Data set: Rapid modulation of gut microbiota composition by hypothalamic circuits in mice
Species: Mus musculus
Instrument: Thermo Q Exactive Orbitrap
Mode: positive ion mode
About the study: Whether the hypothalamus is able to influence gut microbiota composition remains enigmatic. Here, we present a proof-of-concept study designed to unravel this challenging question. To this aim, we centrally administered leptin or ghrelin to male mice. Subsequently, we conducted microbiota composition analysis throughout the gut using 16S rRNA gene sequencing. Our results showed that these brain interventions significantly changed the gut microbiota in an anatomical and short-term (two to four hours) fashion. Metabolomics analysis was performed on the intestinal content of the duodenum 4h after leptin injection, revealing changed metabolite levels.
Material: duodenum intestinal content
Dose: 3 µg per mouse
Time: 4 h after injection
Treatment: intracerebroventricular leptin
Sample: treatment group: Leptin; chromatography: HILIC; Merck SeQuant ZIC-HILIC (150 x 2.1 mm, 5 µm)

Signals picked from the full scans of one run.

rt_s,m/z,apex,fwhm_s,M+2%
731,363.1871,2.1e5,16,-
731,349.1714,2.0e5,10,-
731,114.0985,1.7e5,38,-
731,226.9512,1.6e5,26,-
731,284.6489,1.4e5,13,-
731,590.2720,1.2e5,13,-
731,75.0571,1.1e5,38,-
731,372.3104,9.9e4,256,-
731,758.5689,9.5e4,128,-
731,245.9958,9.3e4,13,-
731,97.0760,9.1e4,87,-
731,434.2236,8.7e4,19,-
731,81.0641,6.0e4,61,-
731,178.1225,5.3e4,87,-
731,300.2013,5.1e4,61,-
731,369.2125,5.1e4,13,-
731,78.0457,4.8e4,58,-
731,103.0542,4.7e4,74,-
731,137.0709,4.5e4,80,-
731,165.1021,4.0e4,38,-
731,151.0866,3.6e4,22,-
731,87.0999,3.4e4,29,-
734,221.1131,4.1e5,13,-
734,326.1340,7.6e4,16,-
734,504.2809,6.3e4,26,-
734,402.1977,5.7e4,13,-
734,95.0562,4.6e4,90,-
738,218.1133,3.5e5,13,-
738,152.0220,1.1e5,38,-
738,142.1168,8.3e4,119,-
738,126.0218,6.8e4,45,-
738,114.0760,5.7e4,96,-
738,200.1029,5.5e4,26,-
738,126.0914,4.7e4,87,-
738,172.0966,3.7e4,29,-
738,496.3389,3.5e4,71,-
738,118.0749,3.3e4,32,-
741,133.1052,1.4e6,87,-
741,170.0923,6.7e5,45,-
741,204.0978,6.3e5,13,-
741,437.1335,4.5e5,13,-
741,319.1608,4.4e5,13,-
741,249.1077,2.2e5,13,-
741,341.1427,2.1e5,19,-
741,107.9668,1.8e5,45,-
741,173.0920,1.5e5,42,-
741,349.0541,1.5e5,10,-
741,90.0521,1.3e5,48,-
741,132.0973,1.3e5,45,-
741,90.0578,1.1e5,29,-
741,81.0252,6.5e4,48,-
741,782.5668,5.8e4,87,-
741,80.0369,5.8e4,100,-
741,112.0758,4.8e4,90,-
741,226.0119,4.8e4,67,-
741,166.0975,3.9e4,80,-
741,132.0613,3.5e4,61,-
741,787.6024,3.5e4,61,-
741,110.0713,3.4e4,45,-
744,121.0760,6.6e5,13,-
744,114.1276,2.0e5,16,-
744,128.1433,1.4e5,22,-
744,180.1018,9.9e4,48,-
744,107.0492,4.9e4,35,-
744,181.0719,4.0e4,35,-
744,213.1231,3.4e4,26,-
744,134.0711,2.9e4,19,-
747,205.0818,3.2e5,16,-
747,228.1956,5.2e4,83,-
750,141.1134,1.2e6,58,-
750,230.1132,2.0e5,13,-
750,247.1649,1.8e5,19,-
750,425.2503,1.3e5,22,-
750,302.0629,1.0e5,26,-
750,229.1181,9.0e4,19,-
750,407.2648,8.0e4,42,-
750,171.0957,7.2e4,29,-
750,475.2507,6.8e4,13,-
753,640.4391,3.8e5,13,-
753,116.1069,3.7e5,19,-
753,162.0582,3.2e5,13,-
753,88.1120,3.2e5,90,-
753,204.0866,2.9e5,13,-
753,401.2867,2.8e5,29,-
753,594.3239,1.9e5,13,-
753,102.0662,1.9e5,19,-
753,333.1400,1.8e5,10,-
753,81.0423,1.4e5,67,-
753,306.1292,1.1e5,35,-
753,156.1382,1.0e5,128,-
753,89.0709,1.0e5,122,-
753,388.1818,9.1e4,13,-
753,569.3258,8.3e4,16,-
753,118.0818,6.6e4,64,-
753,186.0759,6.4e4,13,-
753,160.1332,6.2e4,93,-
753,154.0861,5.5e4,83,-
753,432.2795,5.3e4,90,-
753,238.0991,5.1e4,83,-
753,157.1084,3.5e4,32,-
753,154.0721,3.5e4,19,-
757,113.0709,2.0e5,29,-
757,166.0793,4.8e4,55,-
760,83.0810,1.8e5,55,-
760,81.0473,1.3e5,71,-
760,81.0642,6.0e4,125,-
760,172.0716,5.2e4,35,-
760,352.2954,4.2e4,58,-
763,137.0457,1.3e6,38,-
763,122.0844,1.2e6,51,-
763,79.9897,9.1e5,39,-
763,242.1148,9.0e5,13,-
763,129.1022,3.4e5,22,-
763,786.5992,7.1e4,90,-
763,305.1448,5.7e4,16,-
763,415.2910,5.5e4,16,-
763,226.1184,4.8e4,87,-
763,199.1804,4.5e4,83,-
763,85.0607,3.9e4,39,-
763,100.0505,3.6e4,308,-
763,174.1276,3.4e4,67,-
763,95.0240,3.0e4,45,-
766,248.1238,4.2e5,13,-
766,498.3397,3.7e5,16,-
766,227.1443,3.1e5,13,-
766,146.0923,2.5e5,16,-
766,249.6734,1.5e5,13,-
766,179.1035,1.3e5,32,-
766,470.3335,9.4e4,13,-
766,461.2348,8.6e4,19,-
766,98.9841,7.6e4,29,-
766,95.0572,6.1e4,45,-
766,602.2709,5.1e4,32,-
766,611.3541,4.3e4,19,-
766,144.1383,4.1e4,67,-
766,124.0869,3.2e4,19,-
766,80.0325,2.8e4,35,-
770,314.1230,9.2e5,13,-
770,276.1187,7.2e5,10,-
770,234.1082,6.8e5,13,-
770,278.1342,1.4e5,16,-
770,382.2442,9.2e4,26,-
770,386.1852,5.8e4,13,-
770,158.0963,5.0e4,83,-
770,634.5397,4.8e4,22,-
770,100.0393,4.6e4,93,-
770,138.0662,4.3e4,42,-
770,172.1331,4.1e4,90,-
770,145.1084,3.3e4,45,-
770,348.3102,2.8e4,32,-
773,144.9821,1.1e6,51,-
773,148.0968,3.4e5,16,-
773,114.0994,1.9e5,93,-
773,113.1073,1.8e5,16,-
773,331.1973,1.7e5,13,-
773,354.3363,8.4e4,119,-
773,124.0757,8.1e4,125,-
773,555.3855,7.5e4,16,-
773,376.2952,7.0e4,61,-
773,262.1031,5.7e4,29,-
773,133.0737,5.5e4,26,-
773,191.0662,4.9e4,29,-
773,310.1128,3.1e4,29,-
776,177.0869,5.6e5,13,-
776,240.9248,1.1e5,26,-
776,186.9809,5.3e4,83,-
776,139.9879,4.1e4,35,-
779,218.1134,8.5e5,13,-
779,207.0975,6.2e5,22,-
782,133.0607,9.4e5,13,-
782,242.1149,8.6e5,13,-
782,358.2081,6.5e5,13,-
782,350.7335,4.3e5,13,-
782,700.4600,2.6e5,13,-
782,114.0337,1.7e5,103,-
782,252.1438,1.2e5,23,-
782,158.9219,6.8e4,23,-
782,457.2762,6.0e4,13,-
782,120.0904,4.3e4,32,-
782,135.0916,3.3e4,29,-
786,61.0399,1.1e6,13,-
786,144.9821,1.0e6,29,-
786,169.0971,4.5e5,29,-
786,258.1099,4.3e5,13,-
786,439.2661,4.0e5,16,-
786,142.9480,3.4e5,32,-
786,148.0426,2.5e5,16,-
786,235.0922,2.2e5,13,-
786,517.7744,1.8e5,13,-
786,142.1226,1.7e5,93,-
786,152.0705,1.7e5,45,-
786,150.0761,1.3e5,16,-
786,278.1343,1.1e5,10,-
786,110.0573,1.1e5,45,-
786,655.3688,9.7e4,10,-
786,415.1925,8.1e4,26,-
786,408.3104,8.0e4,119,-
786,533.3253,6.4e4,26,-
786,179.0637,5.6e4,96,-
786,414.1980,5.4e4,13,-
